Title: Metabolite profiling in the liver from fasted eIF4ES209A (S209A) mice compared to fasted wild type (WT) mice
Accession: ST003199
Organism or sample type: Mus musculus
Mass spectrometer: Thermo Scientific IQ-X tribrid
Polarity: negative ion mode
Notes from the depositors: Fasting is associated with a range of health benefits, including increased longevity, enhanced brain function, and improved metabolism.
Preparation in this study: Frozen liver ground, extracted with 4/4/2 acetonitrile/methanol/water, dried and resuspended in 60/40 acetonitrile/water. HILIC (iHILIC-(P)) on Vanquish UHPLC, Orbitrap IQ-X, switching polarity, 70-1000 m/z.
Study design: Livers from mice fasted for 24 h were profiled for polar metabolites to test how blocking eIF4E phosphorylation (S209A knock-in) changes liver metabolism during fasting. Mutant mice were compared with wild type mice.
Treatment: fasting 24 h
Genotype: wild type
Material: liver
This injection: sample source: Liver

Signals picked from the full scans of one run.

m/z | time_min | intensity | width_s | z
128.586 | 2.03 | 4.1e4 | 6 | -
200.093 | 2.03 | 3.9e4 | 7 | -
503.301 | 2.03 | 3.2e4 | 20 | -
377.197 | 2.03 | 2.1e4 | 12 | -
71.050 | 2.06 | 1.3e5 | 7 | -
124.991 | 2.06 | 7.0e4 | 6 | -
92.022 | 2.06 | 4.3e4 | 13 | -
451.329 | 2.06 | 2.8e4 | 7 | -
269.176 | 2.06 | 2.8e4 | 12 | -
293.151 | 2.08 | 1.1e5 | 13 | -
340.118 | 2.08 | 1.1e5 | 6 | -
472.143 | 2.08 | 4.3e4 | 6 | -
197.155 | 2.08 | 2.9e4 | 6 | -
316.159 | 2.08 | 2.5e4 | 6 | -
269.212 | 2.08 | 2.2e4 | 10 | -
539.286 | 2.08 | 2.2e4 | 6 | -
271.228 | 2.08 | 2.2e4 | 7 | -
92.025 | 2.08 | 2.1e4 | 10 | -
148.044 | 2.08 | 2.1e4 | 10 | -
189.077 | 2.08 | 1.2e4 | 12 | -
231.135 | 2.11 | 1.2e5 | 9 | -
234.081 | 2.11 | 6.6e4 | 7 | -
153.067 | 2.11 | 6.5e4 | 6 | -
267.160 | 2.11 | 5.7e4 | 7 | -
501.322 | 2.11 | 5.1e4 | 10 | 1
391.209 | 2.11 | 4.5e4 | 7 | -
133.076 | 2.11 | 4.2e4 | 6 | -
587.307 | 2.11 | 3.7e4 | 7 | -
202.054 | 2.11 | 3.6e4 | 7 | -
379.141 | 2.11 | 3.6e4 | 12 | -
200.129 | 2.11 | 3.3e4 | 6 | -
195.098 | 2.11 | 3.2e4 | 6 | -
167.071 | 2.11 | 2.8e4 | 12 | -
449.231 | 2.11 | 2.7e4 | 6 | -
425.231 | 2.11 | 2.6e4 | 9 | -
83.014 | 2.11 | 2.1e4 | 10 | -
267.124 | 2.11 | 2.1e4 | 7 | -
489.322 | 2.11 | 1.7e4 | 7 | -
330.169 | 2.11 | 1.6e4 | 6 | -
698.487 | 2.11 | 1.5e4 | 20 | -
170.102 | 2.11 | 1.2e4 | 31 | -
178.051 | 2.13 | 1.3e5 | 6 | -
464.302 | 2.13 | 1.3e5 | 7 | 1
98.025 | 2.13 | 1.3e5 | 54 | -
174.023 | 2.13 | 1.2e5 | 6 | -
175.018 | 2.13 | 1.1e5 | 6 | -
153.023 | 2.13 | 1.1e5 | 4 | -
250.158 | 2.13 | 6.9e4 | 9 | 2
218.049 | 2.13 | 5.5e4 | 7 | -
99.045 | 2.13 | 5.4e4 | 10 | -
330.138 | 2.13 | 5.3e4 | 6 | -
133.051 | 2.13 | 5.3e4 | 4 | -
485.327 | 2.13 | 5.1e4 | 7 | -
153.982 | 2.13 | 4.9e4 | 6 | -
130.033 | 2.13 | 4.1e4 | 6 | -
403.197 | 2.13 | 3.8e4 | 6 | -
291.125 | 2.13 | 3.4e4 | 9 | -
201.095 | 2.13 | 3.1e4 | 6 | -
162.023 | 2.13 | 3.1e4 | 10 | -
560.265 | 2.13 | 3.1e4 | 7 | -
116.072 | 2.13 | 3.0e4 | 18 | -
301.166 | 2.13 | 2.9e4 | 9 | -
676.348 | 2.13 | 2.2e4 | 7 | -
175.098 | 2.13 | 1.7e4 | 15 | -
84.009 | 2.13 | 1.5e4 | 26 | -
203.056 | 2.13 | 1.2e4 | 20 | -
131.035 | 2.16 | 1.4e5 | 6 | -
169.018 | 2.16 | 1.3e5 | 6 | -
227.140 | 2.16 | 9.8e4 | 9 | -
309.133 | 2.16 | 9.2e4 | 6 | -
170.082 | 2.16 | 8.5e4 | 7 | -
241.073 | 2.16 | 8.1e4 | 7 | -
116.035 | 2.16 | 8.0e4 | 7 | -
273.092 | 2.16 | 7.3e4 | 9 | -
171.139 | 2.16 | 6.7e4 | 6 | -
319.140 | 2.16 | 6.6e4 | 4 | -
306.102 | 2.16 | 6.3e4 | 4 | -
260.150 | 2.16 | 5.7e4 | 6 | -
499.307 | 2.16 | 3.8e4 | 10 | -
335.223 | 2.16 | 3.6e4 | 4 | -
280.637 | 2.16 | 3.4e4 | 6 | -
194.049 | 2.16 | 3.2e4 | 4 | -
152.072 | 2.16 | 3.0e4 | 7 | -
221.093 | 2.16 | 2.5e4 | 6 | -
583.312 | 2.16 | 2.3e4 | 6 | -
128.072 | 2.16 | 2.2e4 | 6 | -
172.062 | 2.16 | 2.1e4 | 6 | -
215.002 | 2.16 | 2.0e4 | 6 | -
764.520 | 2.16 | 1.8e4 | 37 | -
168.067 | 2.16 | 1.5e4 | 7 | -
766.538 | 2.16 | 1.3e4 | 23 | -
355.140 | 2.16 | 1.1e4 | 6 | -
251.104 | 2.18 | 1.6e5 | 6 | 1
224.166 | 2.18 | 1.5e5 | 7 | -
562.280 | 2.18 | 1.2e5 | 6 | -
243.160 | 2.18 | 1.1e5 | 4 | -
146.028 | 2.18 | 1.1e5 | 6 | -
245.093 | 2.18 | 9.9e4 | 4 | -
379.249 | 2.18 | 8.6e4 | 4 | -
227.104 | 2.18 | 7.6e4 | 6 | -
100.077 | 2.18 | 6.5e4 | 4 | -
312.618 | 2.18 | 6.2e4 | 4 | -
349.202 | 2.18 | 5.3e4 | 7 | -
378.241 | 2.18 | 5.0e4 | 6 | -
126.056 | 2.18 | 4.8e4 | 6 | -
279.135 | 2.18 | 3.8e4 | 6 | -
145.051 | 2.18 | 3.7e4 | 18 | -
306.077 | 2.18 | 3.6e4 | 11 | -
581.267 | 2.18 | 3.5e4 | 4 | -
626.242 | 2.18 | 3.5e4 | 6 | -
84.045 | 2.18 | 3.1e4 | 6 | -
471.312 | 2.18 | 2.6e4 | 6 | -
285.171 | 2.18 | 2.4e4 | 6 | -
273.171 | 2.18 | 2.2e4 | 6 | -
467.338 | 2.18 | 1.8e4 | 8 | -
363.218 | 2.18 | 1.7e4 | 9 | -
187.007 | 2.18 | 1.5e4 | 10 | -
151.007 | 2.21 | 1.5e5 | 14 | -
186.114 | 2.21 | 1.3e5 | 6 | -
253.145 | 2.21 | 8.6e4 | 6 | -
204.124 | 2.21 | 7.2e4 | 8 | -
381.228 | 2.21 | 5.5e4 | 6 | -
308.099 | 2.21 | 4.9e4 | 5 | -
272.169 | 2.21 | 4.2e4 | 6 | -
230.103 | 2.21 | 4.2e4 | 5 | -
287.150 | 2.21 | 2.2e4 | 6 | -
202.051 | 2.21 | 2.1e4 | 8 | -
303.146 | 2.21 | 2.0e4 | 6 | -
351.218 | 2.21 | 1.8e4 | 10 | -
127.051 | 2.21 | 1.7e4 | 32 | -
182.029 | 2.21 | 1.5e4 | 15 | -
175.061 | 2.23 | 8.7e4 | 8 | -
122.072 | 2.23 | 2.9e4 | 17 | -
661.359 | 2.23 | 2.0e4 | 8 | -
93.009 | 2.23 | 8.6e3 | 22 | -
100.986 | 2.26 | 3.6e4 | 35 | -
227.056 | 2.26 | 2.0e4 | 6 | -
143.916 | 2.26 | 1.1e4 | 22 | -
235.841 | 2.28 | 1.5e4 | 8 | -
871.589 | 2.28 | 8.8e3 | 23 | -
201.040 | 2.28 | 8.4e3 | 6 | -
80.965 | 2.31 | 1.6e5 | 17 | -
148.907 | 2.31 | 1.1e5 | 8 | -
178.880 | 2.31 | 4.0e4 | 8 | -
162.903 | 2.31 | 3.5e4 | 8 | -
237.839 | 2.31 | 1.1e4 | 8 | -
164.901 | 2.34 | 1.4e4 | 8 | -
296.065 | 2.34 | 1.1e4 | 12 | -
609.183 | 2.34 | 1.0e4 | 26 | -
133.087 | 2.36 | 7.6e4 | 11 | -
177.023 | 2.36 | 3.0e4 | 15 | -
594.241 | 2.39 | 5.0e4 | 17 | 1
205.035 | 2.39 | 4.5e4 | 11 | -
297.615 | 2.39 | 2.1e4 | 17 | -
83.050 | 2.39 | 1.5e4 | 12 | -
136.991 | 2.41 | 1.1e5 | 9 | -
353.034 | 2.41 | 6.9e4 | 6 | 1
279.996 | 2.41 | 4.2e4 | 11 | -
121.035 | 2.41 | 2.0e4 | 9 | -
200.995 | 2.41 | 1.3e4 | 12 | -
423.090 | 2.41 | 1.2e4 | 9 | -
128.942 | 2.44 | 3.0e4 | 8 | -
240.950 | 2.44 | 1.7e4 | 6 | -
145.014 | 2.44 | 1.3e4 | 12 | -
149.036 | 2.46 | 1.3e5 | 9 | 1
152.018 | 2.46 | 6.7e4 | 9 | -
121.043 | 2.49 | 8.0e4 | 11 | 1
339.088 | 2.49 | 2.3e4 | 12 | -
296.082 | 2.49 | 1.0e4 | 12 | -
126.069 | 2.49 | 1.0e4 | 11 | -
186.077 | 2.52 | 8.2e4 | 11 | 1
117.997 | 2.52 | 2.5e4 | 9 | -
223.076 | 2.54 | 1.6e4 | 12 | -
302.143 | 2.54 | 1.4e4 | 12 | -
164.986 | 2.54 | 1.2e4 | 6 | -
133.030 | 2.54 | 9.3e3 | 12 | -
138.033 | 2.54 | 8.3e3 | 6 | -
100.023 | 2.57 | 8.2e4 | 12 | -
98.061 | 2.57 | 3.5e4 | 12 | -
257.078 | 2.57 | 1.7e4 | 11 | -
125.036 | 2.59 | 7.1e4 | 14 | 1
144.012 | 2.59 | 6.2e4 | 13 | -
210.044 | 2.59 | 5.1e4 | 11 | -
103.035 | 2.59 | 3.2e4 | 6 | -
187.040 | 2.59 | 2.1e4 | 14 | -
159.030 | 2.59 | 2.1e4 | 11 | -
294.601 | 2.59 | 1.5e4 | 12 | -
277.060 | 2.59 | 1.3e4 | 11 | -
158.046 | 2.59 | 1.3e4 | 19 | -
303.146 | 2.59 | 1.2e4 | 12 | -
221.046 | 2.59 | 1.2e4 | 13 | -
103.034 | 2.59 | 1.1e4 | 9 | -
189.056 | 2.59 | 1.0e4 | 12 | -
103.047 | 2.59 | 9.6e3 | 9 | -
241.083 | 2.62 | 9.1e4 | 11 | 1
204.034 | 2.62 | 8.7e4 | 11 | -
103.043 | 2.62 | 8.7e4 | 11 | -
103.044 | 2.62 | 5.9e4 | 13 | -
203.035 | 2.62 | 3.3e4 | 13 | -
103.045 | 2.62 | 2.9e4 | 11 | -
217.119 | 2.65 | 1.0e5 | 16 | 1
215.073 | 2.65 | 3.6e4 | 8 | -
112.972 | 2.65 | 2.0e4 | 8 | -
292.130 | 2.65 | 8.9e3 | 8 | -
255.045 | 2.65 | 8.7e3 | 11 | -
138.056 | 2.67 | 2.0e4 | 11 | -
222.044 | 2.67 | 1.9e4 | 14 | -
200.002 | 2.67 | 1.9e4 | 8 | -
136.040 | 2.67 | 9.6e3 | 19 | -
75.009 | 2.70 | 1.3e5 | 10 | -
183.012 | 2.70 | 1.1e5 | 10 | 1
103.004 | 2.70 | 8.9e4 | 8 | -
135.030 | 2.70 | 4.3e4 | 10 | -
155.002 | 2.70 | 3.6e4 | 8 | -
84.045 | 2.70 | 1.4e4 | 11 | -
312.618 | 2.70 | 1.2e4 | 6 | -
213.125 | 2.70 | 8.3e3 | 24 | -
84.951 | 2.73 | 1.1e5 | 6 | -
188.093 | 2.73 | 7.9e4 | 11 | 1
97.030 | 2.73 | 2.4e4 | 10 | -
107.923 | 2.73 | 2.4e4 | 14 | -
374.106 | 2.73 | 1.5e4 | 6 | -
233.103 | 2.73 | 1.4e4 | 11 | -
160.025 | 2.73 | 1.3e4 | 6 | -
158.028 | 2.73 | 1.1e4 | 8 | -
417.119 | 2.73 | 1.1e4 | 10 | -
128.018 | 2.73 | 1.0e4 | 6 | -
163.025 | 2.73 | 1.0e4 | 14 | -
234.081 | 2.73 | 9.2e3 | 13 | -
216.854 | 2.73 | 8.9e3 | 13 | -
72.993 | 2.75 | 6.0e4 | 8 | -
229.119 | 2.75 | 4.7e4 | 10 | -
100.004 | 2.75 | 3.0e4 | 8 | -
192.034 | 2.75 | 2.3e4 | 19 | -
167.046 | 2.75 | 2.2e4 | 11 | -
661.359 | 2.75 | 1.7e4 | 11 | 1
330.176 | 2.75 | 1.6e4 | 11 | -
71.050 | 2.75 | 1.6e4 | 6 | -
501.322 | 2.75 | 1.2e4 | 13 | -
246.153 | 2.75 | 1.2e4 | 10 | -
389.193 | 2.75 | 1.0e4 | 11 | -
344.931 | 2.75 | 8.4e3 | 6 | -
163.010 | 2.75 | 8.4e3 | 6 | -
187.109 | 2.78 | 4.3e4 | 10 | -
185.013 | 2.78 | 2.9e4 | 8 | -
163.061 | 2.78 | 2.0e4 | 11 | -
139.007 | 2.78 | 1.3e4 | 10 | -
272.136 | 2.78 | 1.1e4 | 10 | -
273.029 | 2.78 | 9.3e3 | 6 | -
189.040 | 2.78 | 9.1e3 | 39 | -
295.609 | 2.78 | 8.8e3 | 8 | -
119.071 | 2.81 | 9.8e4 | 10 | -
272.125 | 2.81 | 5.1e4 | 10 | -
220.065 | 2.81 | 4.5e4 | 10 | -
113.024 | 2.81 | 4.4e4 | 14 | -
335.135 | 2.81 | 3.9e4 | 14 | 1
213.012 | 2.81 | 3.0e4 | 14 | 2
133.051 | 2.81 | 2.5e4 | 11 | -
215.104 | 2.81 | 1.9e4 | 10 | -
195.033 | 2.81 | 1.6e4 | 8 | -
291.085 | 2.83 | 1.1e5 | 11 | 1
258.146 | 2.83 | 8.4e4 | 14 | 1
115.076 | 2.83 | 5.1e4 | 37 | -
204.946 | 2.83 | 4.4e4 | 8 | -
404.193 | 2.83 | 4.2e4 | 13 | 1
135.044 | 2.83 | 4.1e4 | 11 | -
284.056 | 2.83 | 3.0e4 | 8 | -
128.983 | 2.83 | 3.0e4 | 6 | -
206.944 | 2.83 | 2.9e4 | 8 | -
160.957 | 2.83 | 2.6e4 | 8 | -
201.088 | 2.83 | 2.5e4 | 10 | -
167.979 | 2.83 | 2.4e4 | 8 | -
267.146 | 2.83 | 2.3e4 | 13 | -
186.041 | 2.83 | 2.3e4 | 8 | -
146.028 | 2.83 | 2.2e4 | 10 | -
168.067 | 2.83 | 2.2e4 | 11 | -
497.165 | 2.83 | 2.2e4 | 8 | -
459.167 | 2.83 | 2.0e4 | 11 | -
162.954 | 2.83 | 2.0e4 | 8 | -
179.035 | 2.83 | 1.9e4 | 10 | -
220.029 | 2.83 | 1.9e4 | 36 | -
254.070 | 2.83 | 1.3e4 | 8 | -
320.045 | 2.83 | 1.3e4 | 11 | -
194.906 | 2.83 | 1.1e4 | 22 | -
286.053 | 2.83 | 1.1e4 | 8 | -
365.197 | 2.83 | 8.9e3 | 14 | -
194.119 | 2.83 | 8.6e3 | 34 | -
140.072 | 2.86 | 6.9e4 | 30 | -
246.044 | 2.86 | 5.4e4 | 8 | -
170.997 | 2.86 | 4.6e4 | 26 | -
99.045 | 2.86 | 4.5e4 | 13 | -
114.020 | 2.86 | 3.2e4 | 16 | -
153.019 | 2.86 | 2.7e4 | 9 | -
261.055 | 2.86 | 2.1e4 | 19 | -
230.103 | 2.86 | 2.1e4 | 11 | -
108.997 | 2.86 | 2.0e4 | 6 | -
225.150 | 2.86 | 2.0e4 | 13 | -
270.061 | 2.86 | 1.9e4 | 11 | -
221.093 | 2.86 | 1.8e4 | 9 | -
296.114 | 2.86 | 1.2e4 | 23 | -
107.036 | 2.86 | 8.3e3 | 6 | -
174.077 | 2.88 | 1.5e5 | 9 | 1
297.615 | 2.88 | 7.1e4 | 16 | 2
274.093 | 2.88 | 4.4e4 | 9 | -
116.035 | 2.88 | 4.2e4 | 11 | -
172.062 | 2.88 | 1.7e4 | 21 | -
134.053 | 2.88 | 1.7e4 | 11 | -
805.329 | 2.88 | 1.2e4 | 14 | -
236.023 | 2.88 | 1.2e4 | 8 | -
616.223 | 2.88 | 1.2e4 | 14 | -
359.111 | 2.88 | 9.9e3 | 14 | -
207.994 | 2.91 | 6.9e4 | 14 | 2
229.144 | 2.91 | 6.6e4 | 12 | 1
180.034 | 2.91 | 6.4e4 | 19 | -
120.996 | 2.91 | 3.7e4 | 9 | -
114.069 | 2.91 | 3.0e4 | 12 | -
126.056 | 2.91 | 2.3e4 | 14 | -
168.999 | 2.91 | 2.0e4 | 8 | -
96.045 | 2.91 | 2.0e4 | 11 | -
108.045 | 2.91 | 1.3e4 | 14 | -
99.009 | 2.94 | 4.0e4 | 25 | -
240.018 | 2.94 | 3.6e4 | 9 | -
82.030 | 2.94 | 2.3e4 | 34 | -
224.068 | 2.94 | 1.4e4 | 17 | -
423.177 | 2.94 | 9.9e3 | 14 | -
353.030 | 2.94 | 9.1e3 | 6 | -
189.004 | 2.96 | 1.2e5 | 9 | 1
304.097 | 2.96 | 8.4e4 | 14 | 1
188.056 | 2.96 | 5.6e4 | 11 | -
288.929 | 2.96 | 5.4e4 | 8 | -
161.009 | 2.96 | 5.2e4 | 9 | -
379.015 | 2.96 | 2.4e4 | 6 | -
172.098 | 2.96 | 2.3e4 | 16 | -
435.141 | 2.96 | 1.5e4 | 20 | -
455.204 | 2.96 | 1.3e4 | 23 | -
176.039 | 2.96 | 8.5e3 | 23 | -
74.025 | 2.99 | 1.3e5 | 23 | -
160.061 | 2.99 | 7.1e4 | 12 | -
86.025 | 2.99 | 6.2e4 | 20 | -
302.136 | 2.99 | 2.8e4 | 15 | -
73.031 | 2.99 | 1.7e4 | 9 | -
160.007 | 2.99 | 1.1e4 | 11 | -
117.056 | 3.01 | 9.3e4 | 14 | 1
151.007 | 3.01 | 2.4e4 | 11 | -
115.921 | 3.04 | 8.5e3 | 8 | -
208.986 | 3.07 | 1.5e4 | 30 | -
121.030 | 3.09 | 1.2e5 | 37 | -
215.067 | 3.09 | 1.1e5 | 18 | 1
184.062 | 3.09 | 5.7e4 | 26 | -
271.155 | 3.09 | 5.6e4 | 9 | -
173.046 | 3.09 | 5.3e4 | 28 | -
215.056 | 3.09 | 5.2e4 | 31 | -
293.078 | 3.09 | 5.1e4 | 12 | -
122.976 | 3.09 | 5.1e4 | 32 | -
243.099 | 3.09 | 4.8e4 | 12 | -
144.030 | 3.09 | 4.7e4 | 8 | -
222.044 | 3.09 | 4.2e4 | 12 | -
111.009 | 3.09 | 3.4e4 | 39 | -
173.082 | 3.09 | 3.4e4 | 12 | -
206.047 | 3.09 | 3.1e4 | 15 | -
162.077 | 3.09 | 3.1e4 | 9 | -
222.077 | 3.09 | 2.9e4 | 9 | -
165.056 | 3.09 | 2.8e4 | 13 | -
261.044 | 3.09 | 2.8e4 | 12 | -
282.098 | 3.09 | 2.6e4 | 25 | -
78.959 | 3.09 | 2.6e4 | 39 | -
171.077 | 3.09 | 2.6e4 | 21 | -
288.128 | 3.09 | 2.6e4 | 8 | -
186.077 | 3.09 | 2.4e4 | 8 | -
111.000 | 3.09 | 2.4e4 | 37 | -
342.135 | 3.09 | 2.4e4 | 13 | -
103.999 | 3.09 | 2.3e4 | 34 | -
98.967 | 3.09 | 2.0e4 | 34 | -
158.082 | 3.09 | 2.0e4 | 20 | -
83.014 | 3.09 | 2.0e4 | 36 | -
124.040 | 3.09 | 1.9e4 | 39 | -
252.088 | 3.09 | 1.8e4 | 11 | -
432.118 | 3.09 | 1.7e4 | 6 | -
237.062 | 3.09 | 1.7e4 | 6 | -
155.046 | 3.09 | 1.6e4 | 17 | -
145.014 | 3.09 | 1.6e4 | 15 | -
182.046 | 3.09 | 1.6e4 | 15 | -
189.034 | 3.09 | 1.6e4 | 9 | -
149.046 | 3.09 | 1.6e4 | 12 | -
246.057 | 3.09 | 1.3e4 | 18 | -
118.051 | 3.09 | 1.3e4 | 36 | -
125.001 | 3.09 | 1.3e4 | 6 | -
105.019 | 3.09 | 1.3e4 | 37 | -
226.108 | 3.09 | 1.2e4 | 20 | -
95.980 | 3.09 | 1.2e4 | 40 | -
107.934 | 3.09 | 1.2e4 | 25 | -
112.999 | 3.09 | 1.2e4 | 18 | -
155.108 | 3.09 | 1.2e4 | 12 | -
303.072 | 3.09 | 1.1e4 | 15 | -
92.034 | 3.09 | 1.1e4 | 15 | -
244.119 | 3.09 | 1.1e4 | 18 | -
202.072 | 3.09 | 1.1e4 | 31 | -
118.993 | 3.09 | 1.0e4 | 35 | -
118.041 | 3.09 | 9.4e3 | 34 | -
160.077 | 3.09 | 9.0e3 | 20 | -
